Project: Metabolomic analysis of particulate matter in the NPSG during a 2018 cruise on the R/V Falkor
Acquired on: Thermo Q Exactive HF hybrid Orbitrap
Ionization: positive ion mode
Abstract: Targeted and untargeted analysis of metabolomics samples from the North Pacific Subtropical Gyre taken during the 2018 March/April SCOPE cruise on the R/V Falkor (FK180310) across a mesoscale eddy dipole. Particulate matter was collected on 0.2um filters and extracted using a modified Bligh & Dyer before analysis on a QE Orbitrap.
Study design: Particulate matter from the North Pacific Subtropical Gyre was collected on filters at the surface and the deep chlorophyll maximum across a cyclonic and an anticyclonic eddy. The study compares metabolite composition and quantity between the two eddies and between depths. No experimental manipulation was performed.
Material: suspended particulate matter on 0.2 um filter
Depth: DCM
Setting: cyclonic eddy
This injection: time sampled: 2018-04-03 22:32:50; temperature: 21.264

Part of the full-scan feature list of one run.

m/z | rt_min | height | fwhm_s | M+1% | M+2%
469.560 | 9.14 | 3.2e4 | 21 | - | -
175.108 | 9.16 | 2.9e5 | 10 | - | -
344.041 | 9.16 | 2.9e5 | 57 | - | -
195.069 | 9.16 | 2.3e5 | 11 | - | -
654.072 | 9.16 | 6.8e4 | 48 | - | -
96.081 | 9.16 | 3.8e4 | 6 | - | -
876.569 | 9.16 | 3.7e4 | 17 | - | -
741.565 | 9.16 | 3.2e4 | 4 | - | -
505.048 | 9.17 | 1.7e5 | 39 | - | -
471.557 | 9.17 | 1.1e5 | 35 | - | -
498.057 | 9.17 | 8.0e4 | 38 | - | -
548.066 | 9.17 | 7.0e4 | 35 | - | -
475.551 | 9.17 | 5.3e4 | 20 | - | -
90.061 | 9.17 | 4.7e4 | 47 | - | -
71.038 | 9.19 | 1.5e5 | 53 | - | -
183.161 | 9.19 | 8.3e4 | 9 | - | -
502.051 | 9.19 | 6.4e4 | 34 | - | -
191.074 | 9.19 | 6.3e4 | 13 | - | -
666.054 | 9.19 | 5.0e4 | 48 | - | -
346.039 | 9.19 | 4.3e4 | 35 | - | -
121.089 | 9.19 | 3.9e4 | 9 | - | -
214.119 | 9.19 | 3.7e4 | 8 | - | -
122.072 | 9.21 | 2.7e5 | 7 | - | -
366.549 | 9.21 | 1.9e5 | 34 | - | -
312.547 | 9.21 | 1.8e5 | 45 | - | -
148.061 | 9.21 | 1.1e5 | 6 | - | -
168.033 | 9.21 | 6.9e4 | 9 | - | -
526.557 | 9.21 | 6.1e4 | 14 | - | -
817.076 | 9.21 | 5.3e4 | 40 | - | -
140.082 | 9.21 | 4.9e4 | 10 | - | -
420.550 | 9.22 | 2.8e5 | 34 | - | -
662.061 | 9.22 | 2.7e5 | 55 | - | -
313.546 | 9.22 | 1.7e5 | 30 | - | -
712.568 | 9.22 | 1.5e5 | 39 | - | -
873.573 | 9.22 | 9.8e4 | 7 | 65 | 57
234.041 | 9.22 | 8.2e4 | 55 | - | -
247.058 | 9.22 | 7.8e4 | 7 | - | -
474.552 | 9.22 | 7.7e4 | 31 | - | -
872.575 | 9.22 | 7.6e4 | 9 | - | -
869.081 | 9.22 | 7.6e4 | 15 | - | -
